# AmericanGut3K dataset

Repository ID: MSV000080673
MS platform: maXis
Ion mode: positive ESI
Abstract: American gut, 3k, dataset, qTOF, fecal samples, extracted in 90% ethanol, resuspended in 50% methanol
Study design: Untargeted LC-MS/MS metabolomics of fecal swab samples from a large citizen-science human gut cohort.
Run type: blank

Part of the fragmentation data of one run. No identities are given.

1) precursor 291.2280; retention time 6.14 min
ms2 <- data.frame(m_z = c(80.948, 85.100, 123.082, 133.085, 146.108, 153.006, 204.192, 206.108, 223.109, 227.201, 247.111, 258.046, 291.231),
  i = c(11, 11, 10, 5, 8, 10, 11, 6, 9, 5, 12, 13, 100))

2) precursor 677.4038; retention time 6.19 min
ms2 <- data.frame(m_z = c(89.058, 157.084, 182.131, 195.024, 203.125, 255.207, 256.053, 285.144, 365.201, 381.316, 401.208, 440.209, 613.121, 631.410, 657.146, 674.468, 675.891, 677.410),
  i = c(6, 6, 6, 9, 6, 6, 4, 6, 6, 4, 5, 5, 4, 6, 5, 11, 6, 100))

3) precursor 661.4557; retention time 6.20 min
ms2 <- data.frame(m_z = c(228.135, 251.150, 252.939, 262.968, 334.906, 335.217, 343.005, 354.271, 488.246, 553.065, 559.203, 583.026, 601.384, 619.383, 620.423, 626.452, 658.497, 661.451),
  i = c(3, 4, 4, 3, 4, 3, 4, 4, 3, 5, 3, 3, 3, 3, 4, 5, 3, 100))

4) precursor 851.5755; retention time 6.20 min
ms2 <- data.frame(m_z = c(375.218, 430.991, 533.286, 533.746, 553.359, 661.354, 738.356, 748.490, 761.516, 761.961, 811.984, 819.262, 832.074, 837.131, 851.565),
  i = c(7, 6, 5, 6, 7, 9, 5, 8, 7, 10, 5, 7, 10, 7, 100))

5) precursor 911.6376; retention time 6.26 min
ms2 <- data.frame(m_z = c(191.085, 219.036, 222.093, 239.093, 255.206, 293.218, 329.176, 349.101, 368.108, 434.868, 521.458, 541.187, 863.177, 907.714, 908.654, 908.707, 909.347, 911.633),
  i = c(3, 3, 3, 3, 3, 5, 4, 4, 3, 3, 3, 3, 3, 4, 5, 5, 3, 100))

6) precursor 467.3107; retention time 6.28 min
ms2 <- data.frame(m_z = c(115.075, 118.097, 120.150, 164.934, 175.138, 186.128, 227.190, 361.824, 389.249, 405.209, 409.276, 411.081, 419.316, 433.067, 433.212, 453.307, 465.040, 467.310),
  i = c(6, 6, 3, 4, 4, 5, 4, 4, 4, 3, 3, 3, 4, 5, 3, 4, 5, 100))

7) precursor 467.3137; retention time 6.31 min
ms2 <- data.frame(m_z = c(171.100, 175.139, 176.139, 177.107, 208.092, 227.202, 255.227, 277.835, 291.214, 316.003, 395.311, 401.266, 423.321, 424.346, 429.298, 455.298, 465.280, 467.308),
  i = c(4, 12, 6, 5, 5, 8, 4, 5, 4, 7, 6, 4, 5, 5, 9, 5, 4, 100))

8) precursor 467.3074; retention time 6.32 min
ms2 <- data.frame(m_z = c(97.047, 117.094, 157.000, 157.982, 175.132, 186.198, 198.902, 215.109, 215.134, 299.180, 331.733, 335.168, 353.226, 371.202, 409.149, 464.306, 465.263, 467.310),
  i = c(7, 13, 6, 6, 9, 7, 9, 7, 7, 6, 9, 8, 9, 8, 8, 13, 7, 100))

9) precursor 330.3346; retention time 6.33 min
ms2 <- data.frame(m_z = c(77.006, 85.027, 127.074, 159.134, 174.991, 179.175, 182.942, 221.104, 223.171, 241.085, 252.281, 273.229, 298.328, 313.290, 328.159, 328.258, 328.284, 330.336),
  i = c(9, 5, 5, 3, 4, 7, 5, 5, 4, 4, 4, 5, 7, 4, 3, 5, 4, 100))

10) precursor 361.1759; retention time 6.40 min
ms2 <- data.frame(m_z = c(80.934, 121.018, 121.100, 123.010, 145.030, 159.094, 194.102, 205.106, 246.134, 276.239, 283.142, 301.232, 319.225, 323.241, 327.270, 342.267, 358.325, 361.174),
  i = c(8, 9, 9, 11, 8, 9, 8, 6, 8, 16, 10, 6, 7, 10, 7, 6, 7, 100))

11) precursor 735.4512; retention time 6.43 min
ms2 <- data.frame(m_z = c(87.044, 181.062, 197.101, 203.123, 222.141, 379.319, 397.189, 403.141, 411.270, 573.364, 631.395, 643.436, 683.520, 689.442, 691.440, 732.549, 733.556, 735.452),
  i = c(8, 6, 6, 5, 5, 6, 4, 6, 5, 4, 12, 8, 4, 12, 6, 10, 6, 100))

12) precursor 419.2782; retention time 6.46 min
ms2 <- data.frame(m_z = c(131.084, 159.114, 171.062, 217.047, 235.162, 276.004, 333.165, 361.186, 417.218, 419.284),
  i = c(6, 5, 6, 9, 11, 6, 6, 7, 6, 100))

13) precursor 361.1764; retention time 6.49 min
ms2 <- data.frame(m_z = c(109.101, 133.027, 159.042, 165.166, 215.071, 268.184, 278.208, 283.181, 342.257, 343.241, 359.205, 359.257, 361.179),
  i = c(6, 7, 4, 5, 5, 7, 6, 5, 6, 5, 7, 8, 100))

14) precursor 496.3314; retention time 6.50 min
ms2 <- data.frame(m_z = c(90.054, 125.069, 133.085, 157.103, 179.062, 193.083, 223.131, 242.281, 385.147, 391.284, 410.982, 431.254, 435.157, 455.976, 496.333),
  i = c(6, 6, 7, 9, 7, 8, 5, 5, 5, 8, 6, 8, 5, 6, 100))

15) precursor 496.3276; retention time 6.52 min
ms2 <- data.frame(m_z = c(87.036, 117.088, 175.133, 190.073, 270.308, 294.905, 332.207, 398.246, 437.228, 444.341, 454.076, 459.808, 486.337, 496.334),
  i = c(5, 5, 7, 4, 4, 5, 7, 5, 4, 8, 5, 4, 4, 100))

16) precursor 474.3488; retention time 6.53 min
ms2 <- data.frame(m_z = c(101.094, 108.083, 117.091, 117.116, 133.087, 146.113, 175.134, 204.152, 233.176, 234.190, 251.049, 291.216, 337.266, 349.269, 363.173, 419.240, 435.444, 437.328),
  i = c(9, 7, 100, 7, 7, 19, 29, 10, 33, 7, 28, 13, 9, 11, 18, 29, 8, 7))

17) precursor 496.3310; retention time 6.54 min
ms2 <- data.frame(m_z = c(81.034, 101.064, 117.087, 184.073, 186.122, 206.112, 215.146, 263.000, 266.800, 362.086, 389.250, 431.229, 437.223, 450.370, 480.368, 493.447, 494.316, 496.329),
  i = c(6, 5, 6, 4, 7, 3, 5, 5, 4, 4, 4, 4, 8, 4, 4, 5, 5, 100))

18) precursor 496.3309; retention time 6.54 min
ms2 <- data.frame(m_z = c(87.043, 89.058, 117.090, 161.133, 179.066, 204.933, 209.085, 242.286, 283.245, 291.214, 292.212, 292.893, 327.210, 362.228, 371.255, 421.237, 447.280, 496.334),
  i = c(10, 5, 8, 6, 4, 4, 8, 7, 4, 4, 6, 4, 5, 7, 4, 4, 4, 100))

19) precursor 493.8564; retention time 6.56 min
ms2 <- data.frame(m_z = c(111.115, 176.133, 177.155, 204.154, 207.061, 215.138, 244.165, 271.150, 285.064, 325.794, 335.219, 362.982, 379.270, 381.157, 384.240, 395.242, 410.957, 475.295),
  i = c(83, 52, 92, 88, 55, 67, 55, 50, 45, 62, 55, 43, 45, 48, 100, 52, 48, 58))

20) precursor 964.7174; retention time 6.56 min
ms2 <- data.frame(m_z = c(117.092, 161.137, 167.084, 227.173, 235.167, 299.071, 313.178, 339.288, 386.252, 389.263, 452.016, 587.233, 639.419, 697.510, 868.052, 927.310, 961.722, 964.721),
  i = c(35, 47, 41, 29, 37, 29, 29, 47, 37, 32, 32, 27, 35, 32, 29, 43, 27, 100))

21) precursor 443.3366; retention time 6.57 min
ms2 <- data.frame(m_z = c(207.976, 299.007, 322.398, 339.229, 342.850, 347.786, 422.831, 423.972, 424.282, 441.214, 441.317, 443.334),
  i = c(9, 6, 8, 5, 5, 5, 17, 7, 13, 5, 8, 100))

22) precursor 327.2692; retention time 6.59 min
ms2 <- data.frame(m_z = c(77.004, 91.017, 95.017, 131.049, 167.143, 174.100, 183.102, 219.918, 249.262, 282.279, 284.260, 287.033, 299.241, 303.271, 309.264, 311.311, 313.931, 327.271),
  i = c(12, 5, 4, 6, 4, 4, 6, 5, 6, 12, 7, 6, 4, 5, 7, 5, 5, 100))

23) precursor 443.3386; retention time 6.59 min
ms2 <- data.frame(m_z = c(83.087, 87.044, 169.106, 186.929, 228.244, 242.287, 248.993, 341.210, 425.276, 439.833),
  i = c(88, 81, 84, 84, 100, 94, 53, 50, 50, 66))

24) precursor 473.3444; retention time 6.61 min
ms2 <- data.frame(m_z = c(108.085, 117.092, 118.090, 137.110, 155.015, 164.929, 166.903, 201.014, 251.045, 304.080, 307.095, 307.120, 363.168, 364.174, 373.706, 419.240, 452.179, 473.342),
  i = c(8, 9, 10, 14, 6, 8, 8, 10, 31, 10, 7, 10, 8, 10, 10, 14, 10, 100))

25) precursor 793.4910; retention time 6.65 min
ms2 <- data.frame(m_z = c(85.101, 133.087, 139.071, 159.113, 215.139, 241.103, 389.829, 555.350, 658.961, 702.813, 747.499, 749.510, 786.386, 789.545, 789.852, 790.599, 791.593, 793.499),
  i = c(6, 5, 6, 4, 5, 6, 5, 7, 5, 6, 7, 5, 5, 6, 6, 4, 4, 100))

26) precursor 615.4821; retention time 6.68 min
ms2 <- data.frame(m_z = c(89.062, 184.214, 185.947, 225.930, 227.927, 245.931, 246.916, 254.909, 256.923, 271.259, 288.935, 351.955, 407.315, 510.187, 597.452, 598.465, 611.781, 615.491),
  i = c(42, 45, 48, 45, 72, 57, 64, 35, 43, 38, 39, 59, 39, 46, 100, 46, 36, 51))

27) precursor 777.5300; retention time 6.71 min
ms2 <- data.frame(m_z = c(156.068, 159.132, 229.126, 242.852, 286.173, 448.968, 519.242, 575.051, 583.283, 657.391, 693.968, 730.830, 746.956, 759.403, 775.561, 777.533),
  i = c(3, 3, 4, 3, 3, 3, 3, 3, 5, 4, 3, 5, 4, 4, 3, 100))

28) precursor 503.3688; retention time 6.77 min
ms2 <- data.frame(m_z = c(99.079, 107.036, 117.089, 135.094, 137.107, 146.109, 166.132, 173.056, 175.132, 180.872, 195.016, 231.170, 233.173, 252.198, 367.239, 407.295, 501.235, 501.337),
  i = c(8, 8, 100, 7, 7, 36, 7, 9, 74, 8, 7, 7, 36, 9, 6, 6, 9, 32))

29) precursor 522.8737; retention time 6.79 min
ms2 <- data.frame(m_z = c(89.056, 115.074, 133.088, 176.073, 186.126, 197.064, 198.994, 215.142, 242.280, 244.163, 300.922, 327.208, 331.808, 387.197, 387.238, 398.281, 465.219, 505.321),
  i = c(53, 60, 77, 51, 100, 35, 32, 68, 47, 42, 42, 89, 32, 40, 40, 54, 39, 42))

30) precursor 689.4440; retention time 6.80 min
ms2 <- data.frame(m_z = c(159.130, 164.927, 215.126, 221.128, 242.283, 278.293, 281.853, 289.100, 291.234, 295.185, 519.264, 523.005, 550.014, 586.397, 630.322, 644.454, 686.048, 689.449),
  i = c(6, 6, 9, 9, 14, 6, 6, 6, 10, 7, 8, 6, 13, 7, 10, 6, 9, 100))

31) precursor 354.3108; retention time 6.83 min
ms2 <- data.frame(m_z = c(93.069, 95.012, 99.062, 105.035, 113.078, 117.071, 121.063, 141.107, 147.085, 169.043, 233.219, 296.301, 313.295, 314.294, 331.304, 332.307, 333.923, 352.149),
  i = c(11, 9, 12, 8, 28, 16, 10, 17, 16, 10, 10, 10, 33, 16, 100, 43, 8, 12))

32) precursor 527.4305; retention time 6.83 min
ms2 <- data.frame(m_z = c(89.060, 133.084, 176.099, 283.178, 327.198, 429.205, 509.398, 524.350, 525.257, 525.347, 525.852),
  i = c(27, 26, 18, 24, 35, 11, 46, 26, 10, 65, 100))

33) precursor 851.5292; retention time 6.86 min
ms2 <- data.frame(m_z = c(87.040, 124.080, 169.157, 203.125, 234.166, 402.781, 421.265, 525.134, 664.400, 670.959, 747.471, 792.417, 801.962, 805.536, 806.564, 846.576, 847.538, 851.534),
  i = c(6, 7, 6, 5, 5, 4, 5, 5, 4, 7, 4, 4, 4, 17, 4, 4, 4, 100))

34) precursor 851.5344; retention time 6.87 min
ms2 <- data.frame(m_z = c(87.046, 314.085, 340.934, 357.206, 371.236, 420.285, 437.306, 518.345, 689.437, 748.485, 805.525, 806.517, 808.032, 842.018, 846.558, 848.597, 849.646, 851.538),
  i = c(6, 3, 2, 4, 3, 2, 3, 2, 2, 3, 10, 5, 3, 4, 2, 2, 2, 100))

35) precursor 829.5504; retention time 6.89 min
ms2 <- data.frame(m_z = c(87.043, 117.093, 145.087, 147.106, 162.906, 203.128, 219.130, 261.164, 320.203, 331.907, 353.270, 396.247, 497.276, 521.667, 569.450, 621.013, 697.449, 825.551),
  i = c(100, 8, 9, 7, 10, 24, 6, 8, 8, 7, 10, 7, 9, 10, 10, 9, 8, 6))

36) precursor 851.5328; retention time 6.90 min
ms2 <- data.frame(m_z = c(131.086, 177.014, 180.989, 277.149, 282.003, 347.017, 419.262, 488.388, 579.395, 612.963, 737.501, 759.498, 805.531, 806.556, 820.463, 847.572, 848.566, 851.537),
  i = c(4, 6, 4, 5, 5, 4, 4, 4, 4, 4, 4, 4, 16, 9, 4, 9, 4, 100))

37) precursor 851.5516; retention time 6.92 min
ms2 <- data.frame(m_z = c(117.092, 299.207, 306.124, 451.125, 459.295, 491.178, 530.868, 641.653, 705.450, 809.212, 814.432, 820.049, 830.523, 841.480, 847.579, 848.592, 848.669, 848.999),
  i = c(65, 58, 58, 68, 100, 58, 97, 74, 58, 61, 61, 77, 58, 58, 71, 65, 68, 61))

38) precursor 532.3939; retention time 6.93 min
ms2 <- data.frame(m_z = c(99.078, 117.091, 137.104, 149.061, 161.091, 175.133, 204.153, 233.181, 234.185, 243.921, 324.801, 339.042, 350.949, 412.983, 414.787, 470.451, 530.359, 530.394),
  i = c(24, 79, 13, 11, 12, 100, 16, 16, 16, 14, 12, 12, 15, 9, 12, 11, 10, 10))

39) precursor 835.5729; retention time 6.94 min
ms2 <- data.frame(m_z = c(190.147, 227.134, 265.151, 284.275, 312.664, 313.083, 361.969, 412.793, 417.686, 431.220, 607.400, 618.434, 779.985, 810.390, 821.676, 832.036, 832.622, 835.578),
  i = c(8, 6, 6, 7, 8, 6, 5, 10, 5, 6, 7, 8, 7, 5, 5, 5, 6, 100))

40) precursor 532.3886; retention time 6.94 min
ms2 <- data.frame(m_z = c(79.052, 99.084, 108.086, 115.076, 117.091, 118.095, 146.115, 164.931, 175.133, 176.134, 233.177, 234.169, 243.217, 244.114, 349.262, 425.330, 462.909, 532.390),
  i = c(5, 5, 6, 4, 100, 7, 6, 6, 37, 7, 19, 5, 5, 5, 6, 5, 4, 38))

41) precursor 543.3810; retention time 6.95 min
ms2 <- data.frame(m_z = c(99.080, 117.090, 172.066, 175.129, 176.121, 186.127, 215.132, 233.174, 247.158, 291.219, 303.994, 316.995, 342.256, 477.439, 482.359, 528.465, 541.339, 541.501),
  i = c(15, 100, 9, 23, 7, 8, 9, 14, 7, 20, 8, 9, 7, 10, 8, 8, 7, 12))

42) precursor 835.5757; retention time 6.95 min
ms2 <- data.frame(m_z = c(253.248, 267.991, 329.207, 346.971, 400.981, 409.206, 445.890, 496.966, 567.372, 604.321, 606.310, 679.482, 799.025, 814.003, 832.467, 832.641, 833.574, 835.584),
  i = c(3, 7, 4, 4, 4, 4, 3, 5, 3, 3, 3, 3, 4, 3, 3, 5, 3, 100))

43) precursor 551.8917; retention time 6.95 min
ms2 <- data.frame(m_z = c(89.060, 117.089, 175.130, 187.127, 221.141, 243.275, 244.164, 271.720, 295.951, 320.164, 359.808, 360.160, 489.746, 505.346, 511.327, 533.418, 534.311, 549.306),
  i = c(17, 100, 21, 24, 15, 18, 23, 32, 14, 17, 14, 15, 17, 14, 14, 15, 14, 17))

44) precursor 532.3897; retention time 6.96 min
ms2 <- data.frame(m_z = c(87.046, 115.075, 115.964, 117.092, 146.109, 159.142, 166.126, 175.133, 176.140, 204.158, 228.970, 233.175, 262.196, 291.217, 346.268, 418.283, 496.971, 532.395),
  i = c(14, 16, 8, 100, 31, 14, 13, 62, 14, 27, 7, 16, 11, 27, 7, 10, 10, 14))

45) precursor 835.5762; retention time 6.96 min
ms2 <- data.frame(m_z = c(82.035, 157.119, 215.163, 364.878, 382.264, 506.214, 568.301, 677.489, 695.025, 730.621, 737.516, 786.802, 793.122, 798.929, 815.389, 832.604, 832.926, 835.581),
  i = c(6, 7, 5, 3, 5, 4, 3, 4, 4, 4, 3, 4, 4, 4, 4, 4, 4, 100))

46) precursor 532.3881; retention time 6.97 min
ms2 <- data.frame(m_z = c(99.082, 108.086, 115.076, 117.090, 146.113, 166.118, 175.136, 176.141, 204.155, 233.174, 257.263, 291.216, 333.283, 391.257, 407.309, 465.325, 483.351, 532.389),
  i = c(9, 10, 5, 100, 15, 6, 77, 5, 23, 37, 7, 15, 5, 6, 7, 5, 5, 17))

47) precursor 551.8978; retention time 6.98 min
ms2 <- data.frame(m_z = c(81.007, 81.030, 107.967, 117.091, 164.931, 186.129, 215.148, 233.177, 242.291, 273.189, 295.870, 298.202, 331.203, 459.807, 485.121, 502.388, 543.872, 544.017),
  i = c(27, 29, 26, 100, 35, 60, 47, 87, 37, 66, 28, 31, 27, 31, 28, 30, 33, 30))

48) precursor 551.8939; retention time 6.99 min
ms2 <- data.frame(m_z = c(115.078, 117.089, 118.095, 186.124, 233.171, 233.195, 238.181, 242.289, 269.007, 273.185, 371.235, 378.185, 418.288, 504.746, 505.338, 536.853, 543.376, 543.880),
  i = c(66, 75, 44, 100, 53, 44, 44, 53, 56, 37, 44, 51, 39, 46, 47, 83, 64, 39))

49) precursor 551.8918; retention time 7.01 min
ms2 <- data.frame(m_z = c(117.092, 139.077, 175.135, 186.124, 198.122, 215.142, 233.178, 242.288, 244.169, 311.213, 488.719, 505.338, 514.098, 532.410, 543.389, 548.803, 548.871, 550.176),
  i = c(100, 27, 24, 55, 25, 47, 36, 35, 48, 29, 25, 29, 37, 32, 47, 24, 28, 28))

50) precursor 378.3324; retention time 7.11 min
ms2 <- data.frame(m_z = c(109.101, 126.128, 192.993, 228.202, 257.251, 259.241, 339.161, 378.337),
  i = c(7, 6, 7, 8, 6, 6, 15, 100))

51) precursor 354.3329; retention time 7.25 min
ms2 <- data.frame(m_z = c(77.008, 129.072, 131.098, 137.131, 147.084, 177.131, 211.171, 295.283, 310.308, 313.293, 314.291, 315.287, 331.303, 332.307, 333.307, 338.335, 349.317, 352.315),
  i = c(6, 13, 7, 6, 12, 6, 6, 17, 8, 40, 11, 7, 100, 35, 8, 13, 7, 6))

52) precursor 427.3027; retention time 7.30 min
ms2 <- data.frame(m_z = c(118.996, 157.109, 175.136, 189.020, 249.182, 427.300),
  i = c(3, 4, 3, 3, 2, 100))

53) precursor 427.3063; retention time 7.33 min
ms2 <- data.frame(m_z = c(137.100, 156.970, 208.003, 289.249, 315.159, 316.223, 347.730, 384.238, 385.241, 425.291, 427.306),
  i = c(6, 4, 6, 5, 7, 4, 6, 5, 5, 14, 100))

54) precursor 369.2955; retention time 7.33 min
ms2 <- data.frame(m_z = c(129.054, 198.137, 265.022, 277.796, 283.030, 309.334, 312.325, 327.137, 349.306, 367.170, 367.297, 367.321),
  i = c(93, 82, 75, 61, 57, 100, 82, 86, 68, 68, 93, 75))

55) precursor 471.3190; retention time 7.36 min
ms2 <- data.frame(m_z = c(87.044, 99.077, 110.085, 149.930, 166.944, 187.107, 217.952, 235.971, 255.050, 297.134, 379.317, 384.068, 413.206, 433.303, 455.261, 461.206, 468.820, 469.409),
  i = c(51, 38, 57, 66, 57, 57, 45, 40, 45, 43, 81, 100, 51, 51, 53, 83, 81, 40))

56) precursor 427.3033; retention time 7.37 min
ms2 <- data.frame(m_z = c(155.023, 195.132, 241.135, 311.292, 367.111, 394.269, 397.190, 421.338, 422.956, 424.345, 424.886, 425.285, 427.304),
  i = c(9, 6, 5, 4, 6, 3, 5, 6, 3, 4, 5, 6, 100))

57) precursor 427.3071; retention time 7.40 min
ms2 <- data.frame(m_z = c(161.133, 208.061, 308.815, 336.291, 351.132, 361.279, 407.302, 425.228, 427.301),
  i = c(7, 5, 5, 4, 4, 7, 4, 5, 100))

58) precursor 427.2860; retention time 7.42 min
ms2 <- data.frame(m_z = c(100.112, 109.038, 142.935, 162.902, 166.874, 173.057, 186.123, 235.017, 284.815, 290.701, 321.860, 335.302, 336.334, 367.166, 370.822, 405.334, 425.292, 425.344),
  i = c(56, 54, 54, 49, 78, 44, 61, 49, 51, 73, 54, 51, 71, 59, 63, 49, 100, 46))

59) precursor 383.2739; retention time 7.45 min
ms2 <- data.frame(m_z = c(100.075, 129.082, 143.017, 170.112, 185.979, 195.136, 198.179, 265.250, 324.336, 337.231, 337.293, 342.871, 360.330, 365.211, 365.304, 368.309, 381.319, 383.275),
  i = c(4, 3, 7, 3, 5, 4, 4, 5, 3, 6, 3, 6, 5, 3, 4, 4, 6, 100))

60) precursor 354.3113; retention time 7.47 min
ms2 <- data.frame(m_z = c(75.026, 85.097, 99.062, 113.079, 117.068, 141.102, 147.083, 225.204, 290.787, 295.281, 303.273, 310.301, 313.291, 314.301, 331.300, 332.307, 338.343, 349.306),
  i = c(8, 9, 33, 28, 22, 8, 23, 8, 8, 39, 8, 9, 41, 11, 100, 33, 14, 16))

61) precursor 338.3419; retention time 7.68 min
ms2 <- data.frame(m_z = c(81.068, 93.071, 97.064, 97.100, 111.116, 123.114, 125.095, 135.117, 137.135, 140.066, 149.131, 254.889, 268.323, 282.277, 301.865, 321.148, 321.327, 338.344),
  i = c(7, 6, 7, 5, 8, 7, 6, 6, 7, 7, 11, 9, 8, 5, 6, 8, 13, 100))

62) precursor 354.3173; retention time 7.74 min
ms2 <- data.frame(m_z = c(75.025, 77.006, 85.047, 89.044, 101.042, 113.077, 117.071, 145.104, 147.085, 293.288, 295.279, 313.063, 313.295, 314.292, 331.301, 332.315, 338.337, 354.318),
  i = c(9, 13, 10, 7, 13, 10, 7, 7, 9, 8, 6, 6, 28, 7, 100, 9, 9, 41))

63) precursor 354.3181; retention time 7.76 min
ms2 <- data.frame(m_z = c(77.006, 95.022, 99.061, 101.042, 107.052, 131.088, 145.104, 147.084, 295.285, 296.284, 303.810, 313.290, 314.291, 322.821, 331.304, 332.299, 338.341, 354.320),
  i = c(13, 7, 17, 14, 9, 9, 7, 18, 16, 6, 6, 35, 20, 6, 100, 17, 13, 70))

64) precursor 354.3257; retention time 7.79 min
ms2 <- data.frame(m_z = c(75.026, 99.062, 101.042, 113.077, 117.071, 118.079, 119.049, 129.076, 147.083, 239.198, 286.009, 295.282, 310.308, 313.295, 314.298, 331.302, 332.293, 338.342),
  i = c(24, 8, 15, 7, 7, 6, 7, 6, 11, 7, 7, 27, 15, 35, 9, 100, 22, 9))

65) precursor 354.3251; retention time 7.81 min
ms2 <- data.frame(m_z = c(77.006, 99.063, 103.055, 117.072, 129.074, 131.090, 313.294, 314.294, 315.303, 331.303, 332.304, 333.309),
  i = c(6, 7, 4, 7, 8, 5, 29, 11, 5, 100, 32, 5))

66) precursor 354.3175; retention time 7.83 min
ms2 <- data.frame(m_z = c(75.022, 77.005, 79.019, 97.048, 101.039, 113.077, 119.089, 149.110, 150.096, 295.239, 296.336, 310.312, 313.304, 314.301, 331.303, 332.309, 352.336, 354.319),
  i = c(7, 22, 9, 9, 7, 12, 10, 10, 9, 8, 8, 7, 26, 8, 100, 15, 7, 64))

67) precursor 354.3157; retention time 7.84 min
ms2 <- data.frame(m_z = c(75.025, 99.061, 101.043, 113.078, 127.080, 127.089, 129.074, 135.085, 149.099, 290.888, 295.276, 313.288, 314.299, 329.286, 331.300, 332.306, 338.339, 354.318),
  i = c(10, 12, 10, 9, 5, 6, 7, 11, 6, 5, 11, 36, 10, 6, 100, 15, 9, 82))

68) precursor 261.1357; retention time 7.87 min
ms2 <- data.frame(m_z = c(128.928, 131.994, 159.107, 161.096, 248.148, 259.110),
  i = c(43, 92, 62, 100, 49, 54))

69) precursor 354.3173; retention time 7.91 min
ms2 <- data.frame(m_z = c(93.037, 95.014, 97.100, 99.061, 117.075, 123.078, 139.151, 147.084, 207.874, 295.279, 313.293, 314.289, 315.297, 331.302, 332.301, 333.298, 339.337, 354.315),
  i = c(5, 5, 9, 12, 9, 6, 10, 15, 6, 13, 25, 13, 6, 100, 12, 9, 6, 90))

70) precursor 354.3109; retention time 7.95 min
ms2 <- data.frame(m_z = c(74.985, 75.025, 79.020, 99.061, 111.061, 113.077, 117.073, 127.094, 129.072, 131.087, 211.204, 295.280, 313.292, 314.294, 331.302, 332.303, 333.311, 338.343),
  i = c(6, 4, 4, 10, 8, 22, 6, 6, 14, 22, 5, 7, 56, 15, 100, 37, 5, 8))

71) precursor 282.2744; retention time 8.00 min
ms2 <- data.frame(m_z = c(83.048, 83.089, 85.028, 89.060, 93.072, 97.101, 121.097, 171.137, 184.103, 201.165, 203.875, 220.863, 223.869, 243.212, 247.245, 259.892, 261.245, 282.277),
  i = c(46, 49, 46, 100, 34, 44, 44, 36, 38, 59, 39, 36, 51, 46, 33, 57, 44, 85))

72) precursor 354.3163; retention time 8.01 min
ms2 <- data.frame(m_z = c(77.004, 85.044, 101.042, 113.076, 131.092, 145.104, 147.082, 285.259, 295.281, 303.272, 313.293, 314.286, 331.303, 332.303, 333.295, 354.318),
  i = c(5, 5, 6, 9, 9, 7, 9, 5, 10, 5, 20, 6, 100, 27, 5, 60))

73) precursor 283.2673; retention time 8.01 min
ms2 <- data.frame(m_z = c(84.072, 99.044, 128.145, 171.134, 177.111, 207.168, 208.885, 220.865, 224.209, 227.235, 233.899, 239.150, 245.977, 247.234, 260.864, 261.902, 265.020, 283.264),
  i = c(13, 9, 6, 5, 5, 6, 7, 6, 7, 8, 7, 6, 9, 7, 9, 8, 7, 100))

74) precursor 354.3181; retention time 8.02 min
ms2 <- data.frame(m_z = c(77.004, 89.037, 95.015, 101.041, 113.079, 117.072, 131.093, 132.102, 143.089, 295.281, 296.283, 300.062, 313.289, 331.301, 332.303, 336.290, 349.302, 354.318),
  i = c(10, 6, 7, 8, 6, 5, 8, 5, 6, 9, 5, 5, 40, 100, 34, 5, 6, 64))
